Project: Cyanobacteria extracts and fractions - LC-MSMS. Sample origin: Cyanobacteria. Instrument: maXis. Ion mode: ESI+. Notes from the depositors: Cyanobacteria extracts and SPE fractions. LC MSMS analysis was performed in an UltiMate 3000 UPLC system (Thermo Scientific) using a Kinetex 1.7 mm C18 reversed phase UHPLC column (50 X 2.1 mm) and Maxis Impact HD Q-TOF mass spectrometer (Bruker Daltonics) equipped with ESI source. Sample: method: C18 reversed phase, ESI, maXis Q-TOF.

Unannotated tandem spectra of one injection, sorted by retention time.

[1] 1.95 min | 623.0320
289.930:5 329.948:4 331.944:10 351.952:8 353.946:4 393.964:20 413.971:10 415.966:10 455.983:15 457.978:5 475.990:18 477.985:32 478.985:4 540.004:81 541.006:10 558.014:24 623.032:100

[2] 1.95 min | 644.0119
327.185:4 367.145:3 407.864:3 427.201:3 436.952:3 455.984:4 516.830:3 517.997:4 582.025:5 602.026:24 603.027:7 622.024:4 644.010:100

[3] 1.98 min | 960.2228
339.183:61 340.189:20 341.198:30 342.204:9 343.212:7 357.195:7 358.195:7 622.038:4 644.012:100 645.008:20

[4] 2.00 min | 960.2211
158.942:5 226.934:4 339.183:53 340.185:14 341.198:25 342.210:4 357.197:11 644.010:100 645.013:15 646.010:3

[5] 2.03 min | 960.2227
339.184:76 340.188:10 341.196:33 342.200:8 343.207:4 357.195:5 358.208:3 644.010:100 645.012:17

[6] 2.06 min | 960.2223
158.942:8 339.183:50 340.186:20 341.199:38 342.207:5 343.213:7 357.192:11 622.035:6 644.012:100 645.012:9

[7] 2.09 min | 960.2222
339.185:62 340.186:11 341.199:28 342.204:9 343.212:5 357.196:7 622.027:4 644.010:100 645.014:15

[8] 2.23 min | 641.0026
90.949:17 323.194:23 327.220:19 412.841:12 540.010:19 582.022:21 602.017:100 622.037:17

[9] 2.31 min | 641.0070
213.097:15 323.186:13 325.164:13 341.201:10 526.403:10 582.013:11 602.019:100 603.026:22 622.060:10 641.003:13

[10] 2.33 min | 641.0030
325.196:14 339.181:21 582.024:18 602.020:100 603.035:22 622.041:11 641.001:12

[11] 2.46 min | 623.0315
269.924:4 289.930:6 290.915:4 291.927:4 331.944:10 351.951:7 353.947:4 373.957:4 393.963:19 413.971:13 415.966:11 455.982:16 457.978:5 475.990:20 477.985:34 478.986:4 540.004:85 541.007:9 558.015:27 623.032:100

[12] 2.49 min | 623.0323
289.931:6 290.916:4 331.943:9 351.951:7 373.956:4 393.964:18 413.971:11 415.966:11 455.983:15 457.979:5 475.990:17 477.985:33 478.983:4 540.004:82 541.006:10 558.015:26 623.032:100

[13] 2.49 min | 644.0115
322.359:4 325.206:4 329.194:4 341.190:7 510.959:4 520.298:4 540.789:5 602.020:20 603.027:5 639.967:4 641.015:4 644.010:100

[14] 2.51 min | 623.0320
289.931:5 291.927:4 331.943:9 351.951:7 373.956:4 393.963:18 413.970:11 415.966:12 455.983:17 457.978:5 475.989:18 477.985:29 540.004:86 541.007:10 558.015:28 623.032:100

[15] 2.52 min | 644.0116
284.058:5 329.188:6 509.534:5 517.993:8 519.991:5 594.778:7 602.022:50 603.024:6 639.952:6 644.012:100

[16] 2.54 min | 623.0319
269.924:4 289.932:6 331.944:10 351.951:6 353.948:4 393.963:21 413.971:12 415.968:12 455.983:17 457.978:5 475.990:18 477.985:33 478.983:4 540.005:80 541.006:9 558.014:27 623.032:100

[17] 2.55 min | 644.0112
341.203:4 343.178:5 412.840:5 418.356:4 542.003:4 582.013:5 602.025:28 622.027:8 644.012:100

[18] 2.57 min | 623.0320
269.924:4 289.931:6 290.916:4 331.945:11 333.940:4 351.952:7 393.963:18 413.971:12 415.966:12 455.983:16 457.979:5 475.990:20 477.986:33 478.984:4 540.004:89 541.007:10 558.015:29 623.032:100

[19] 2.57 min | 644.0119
325.200:6 522.826:5 542.004:5 562.004:6 602.021:18 603.019:5 622.025:8 637.979:5 644.010:100

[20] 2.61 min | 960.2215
339.184:67 340.186:14 341.201:38 343.214:7 357.193:11 489.912:3 644.009:100 645.010:18

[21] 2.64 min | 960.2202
158.939:4 339.183:100 340.188:13 341.199:32 342.198:5 343.144:4 343.213:6 357.196:11 644.012:96 645.017:11 646.023:4

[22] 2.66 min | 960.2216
337.168:5 339.128:3 339.184:75 340.185:16 341.197:26 342.205:6 343.218:5 345.245:3 357.195:13 358.200:7 359.015:3 622.037:6 644.012:100 645.012:27 646.023:4 750.735:3

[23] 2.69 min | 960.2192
339.183:54 340.189:22 341.198:46 342.213:4 357.195:10 622.029:4 644.012:100 645.008:13

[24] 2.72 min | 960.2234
82.914:3 339.184:60 340.186:8 341.202:21 343.210:4 357.196:8 644.011:100 645.007:14 646.015:5

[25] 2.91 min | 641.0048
297.153:18 400.450:18 572.272:19 602.018:100 641.001:26

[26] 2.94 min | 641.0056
267.154:18 317.064:17 329.990:19 341.202:20 458.907:22 602.027:100 603.029:37 604.030:23 641.001:34

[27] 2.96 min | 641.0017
140.089:31 168.086:25 327.220:35 339.183:33 442.801:28 582.010:31 602.023:100 603.016:27

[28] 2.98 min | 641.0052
158.939:23 328.223:28 339.187:23 341.199:25 492.903:25 520.853:22 602.019:100 603.026:23

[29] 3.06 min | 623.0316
289.931:5 331.944:9 351.951:6 353.947:4 393.964:19 413.970:13 415.966:13 455.982:17 457.978:5 475.990:18 477.986:35 478.987:4 540.004:86 541.006:10 558.015:27 623.032:100

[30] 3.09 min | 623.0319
269.923:4 287.935:4 289.930:7 291.926:4 331.943:9 333.940:4 351.951:7 353.947:4 373.956:4 393.964:19 413.970:12 415.967:11 455.982:17 457.977:6 475.989:22 477.985:33 478.984:4 540.004:89 541.006:9 558.016:29 623.032:100

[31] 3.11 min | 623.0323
289.931:6 331.945:9 351.952:7 353.947:4 393.963:17 413.971:11 415.966:11 455.982:16 457.977:5 475.990:18 477.985:31 540.004:84 541.007:10 558.015:27 623.031:100

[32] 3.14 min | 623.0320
269.923:4 287.936:4 289.931:6 311.934:4 331.944:10 351.951:7 353.946:4 373.956:4 393.963:19 395.959:4 413.970:13 415.967:12 455.983:19 457.979:5 475.990:20 477.985:33 478.979:4 540.004:90 541.007:10 558.015:27 623.032:100

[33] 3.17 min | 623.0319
289.931:5 331.944:7 351.951:7 393.963:16 413.970:12 415.967:10 455.982:15 457.979:4 475.990:18 477.985:29 540.004:79 541.006:9 558.015:26 623.032:100

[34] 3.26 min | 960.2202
158.942:6 337.169:4 339.180:52 340.188:12 341.198:28 342.202:6 343.217:4 357.189:10 622.020:4 644.011:100 645.009:14 809.898:4 814.824:4

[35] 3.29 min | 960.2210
239.075:5 339.184:56 340.186:26 341.196:31 342.199:4 343.165:4 343.223:4 357.194:11 534.267:4 622.030:6 644.012:100 645.011:15

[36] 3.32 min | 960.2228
158.945:4 339.183:70 340.188:16 341.201:29 342.204:6 357.195:18 358.198:7 622.032:6 623.024:5 643.949:6 644.011:100 645.019:18

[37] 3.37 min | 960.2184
339.184:44 340.185:17 341.199:35 342.200:7 343.213:5 357.193:8 644.010:100 645.017:8

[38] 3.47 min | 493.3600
70.034:3 71.054:3 99.052:6 116.045:24 117.047:4 133.077:2 145.078:5 158.060:11 159.096:3 161.075:3 161.111:5 175.126:2 185.113:2 187.093:4 203.125:9 204.129:2 277.204:5 301.203:3 416.272:3 434.284:9 435.289:3 493.360:100

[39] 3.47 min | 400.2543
110.067:5 114.101:100 115.105:8 115.934:30 123.055:5 131.949:6 133.944:14 138.067:27 154.100:16 170.097:60 173.006:6 186.130:19 188.034:86 189.035:14 205.063:25 206.911:6 231.042:5 255.037:5 295.970:5 339.180:14 341.201:8 366.994:5

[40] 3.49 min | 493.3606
99.053:11 112.049:12 116.045:36 117.045:9 135.095:6 151.089:5 158.057:11 161.114:9 162.893:5 175.126:8 176.987:5 185.115:7 187.090:5 203.126:15 292.916:5 318.231:7 336.247:8 416.274:6 418.284:5 434.282:9 477.358:10 493.362:100

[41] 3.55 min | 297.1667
84.929:11 116.974:6 119.061:7 140.901:6 158.908:11 159.095:6 181.081:5 186.903:5 197.108:100 198.108:9 250.924:6 281.175:7

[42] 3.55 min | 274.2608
84.931:4 86.068:3 88.046:12 99.959:3 102.064:3 106.059:9 152.925:2 156.999:2 158.904:2 172.975:2 175.125:4 188.950:3 192.891:2 192.919:2 194.919:2 210.931:2 212.218:2 230.229:3 250.928:3 256.249:11 274.261:100

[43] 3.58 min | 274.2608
70.035:2 71.053:3 84.929:4 86.066:2 88.046:10 99.960:5 102.063:4 106.059:14 107.057:2 117.042:2 136.951:2 152.924:3 170.938:3 172.933:2 175.124:2 192.927:2 224.973:2 230.225:2 256.248:11 257.255:2 274.261:100

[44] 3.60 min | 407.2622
114.101:100 115.105:9 138.068:17 154.101:18 170.097:46 171.100:4 186.130:10 188.034:66 189.037:9 190.032:3 205.062:13 260.150:3

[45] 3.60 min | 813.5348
114.102:100 115.104:6 154.101:9 170.096:9 188.034:37 189.037:9 205.062:76 206.066:9 255.192:7 356.172:4 374.181:17 375.186:4 464.230:6 496.259:17 497.259:5 528.293:4 559.331:38 560.330:16 781.508:82 782.513:44 783.512:14 813.532:45

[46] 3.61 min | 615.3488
70.034:10 120.056:9 140.084:100 141.084:7 150.068:56 151.071:8 168.081:67 178.065:11 223.128:16 251.124:12 296.242:11 325.147:9 334.165:19 360.710:7 408.244:7 436.240:8 453.273:10 522.791:7 541.812:13 566.305:7 580.828:8 598.336:8

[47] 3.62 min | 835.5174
231.109:1 622.032:1 644.021:1 649.883:1 656.083:1 673.809:1 702.009:1 723.007:1 835.517:100

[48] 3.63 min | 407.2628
114.101:100 115.106:7 138.067:15 154.101:15 170.097:42 171.101:5 186.129:9 188.034:69 189.037:8 205.061:11 260.151:3

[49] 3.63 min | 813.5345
114.102:100 115.105:9 154.101:13 170.097:11 188.035:48 189.036:9 205.061:86 206.066:10 255.193:8 292.179:7 356.175:6 374.182:17 375.187:5 464.235:7 496.262:13 559.329:35 560.335:9 561.331:6 781.509:89 782.513:45 783.511:14 813.533:49

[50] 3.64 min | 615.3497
70.033:18 120.054:7 140.083:100 141.085:8 150.069:72 151.072:14 168.081:52 178.068:10 206.062:7 251.126:17 334.165:17 352.178:7 436.242:8 449.257:7 453.274:12 522.795:13 523.801:7 526.808:7 541.814:12 542.312:7 598.330:8 615.346:8

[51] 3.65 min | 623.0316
269.923:4 289.931:5 329.949:4 331.943:10 351.952:6 353.946:4 393.963:16 413.971:12 415.967:12 455.982:15 457.979:5 475.990:17 477.986:31 540.004:88 541.008:9 558.015:26 623.032:100

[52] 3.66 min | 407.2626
114.102:100 115.105:10 138.068:22 154.100:12 155.104:6 170.097:31 171.103:8 172.109:3 186.129:14 188.034:69 189.036:17 205.062:21 214.125:3 227.198:5 255.194:3 305.220:3 356.172:5 375.234:4

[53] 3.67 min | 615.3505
70.033:9 120.057:16 140.083:91 141.088:10 150.069:57 168.081:100 178.068:18 186.094:13 223.128:9 251.123:13 296.244:29 325.143:8 334.165:10 352.175:12 408.244:12 420.193:10 436.250:14 453.272:9 453.768:9 506.791:9 526.809:13 542.316:20

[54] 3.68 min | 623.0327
289.931:5 291.926:4 331.944:8 351.952:6 393.963:16 395.961:4 413.972:12 415.967:9 455.983:14 457.981:6 475.990:17 477.985:31 540.004:81 541.007:8 558.015:25 623.032:100

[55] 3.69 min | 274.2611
58.927:2 84.930:3 88.047:5 99.960:5 106.060:6 148.989:2 152.928:2 154.966:2 158.909:3 165.050:2 170.935:2 174.878:2 188.955:2 206.965:3 212.221:4 230.239:2 230.949:2 256.249:24 274.261:100

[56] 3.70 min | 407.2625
114.101:75 115.105:8 130.979:7 131.057:5 136.949:6 138.069:26 149.073:5 154.101:25 170.098:59 176.073:5 186.129:5 188.033:100 189.038:8 205.061:23 231.040:6 248.904:4 292.181:5 295.151:4 347.220:7 405.213:8 405.255:7 405.302:8

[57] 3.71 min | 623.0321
269.924:4 289.932:5 290.914:4 291.927:4 311.939:4 331.943:10 351.951:6 353.946:4 373.956:4 393.964:20 395.958:4 413.971:14 415.967:11 455.983:19 457.978:6 475.990:20 477.985:33 540.004:89 541.007:10 558.015:27 623.032:100

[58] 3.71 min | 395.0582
91.025:12 93.043:6 97.036:6 105.041:8 107.023:7 109.038:100 110.042:6 113.030:8 120.066:6 123.056:24 129.044:14 133.043:6 141.069:8 142.056:8 143.060:13 148.067:20 165.046:7 213.112:11 288.977:6 313.128:27 393.059:20 395.059:22

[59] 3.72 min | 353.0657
91.025:34 103.027:21 105.042:41 115.030:30 117.043:30 119.059:28 128.037:72 129.045:100 130.051:21 141.048:43 142.054:31 143.062:62 144.069:23 153.049:29 157.079:45 165.048:38 166.056:26 167.065:41 169.079:26 171.097:24 176.954:25 185.113:23

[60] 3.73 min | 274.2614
84.930:7 88.046:5 99.958:5 102.064:5 106.059:12 117.972:4 121.040:5 136.949:3 140.894:3 148.987:4 152.925:4 158.906:7 170.936:4 174.876:3 211.965:4 218.905:3 230.231:3 230.944:3 254.233:8 256.248:21 257.254:6 274.260:100

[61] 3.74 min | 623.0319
125.966:4 289.931:5 331.944:8 351.951:7 353.947:4 393.963:18 413.970:13 415.966:12 455.984:16 457.980:5 475.990:19 477.986:33 540.004:87 541.008:9 558.014:25 623.032:100

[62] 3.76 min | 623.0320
289.932:6 290.914:4 331.944:11 333.941:4 351.952:6 393.963:20 413.970:13 415.966:11 455.983:15 457.977:5 475.990:20 477.985:31 478.983:4 540.005:90 541.006:10 558.015:27 623.032:100

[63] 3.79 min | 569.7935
70.033:12 120.056:12 140.084:100 141.086:13 150.069:50 168.081:86 170.075:25 186.095:9 187.103:12 215.100:42 223.129:14 243.096:17 266.133:9 295.153:10 306.168:10 334.167:16 352.182:11 417.210:55 418.205:12 435.215:10 436.239:29 467.756:12
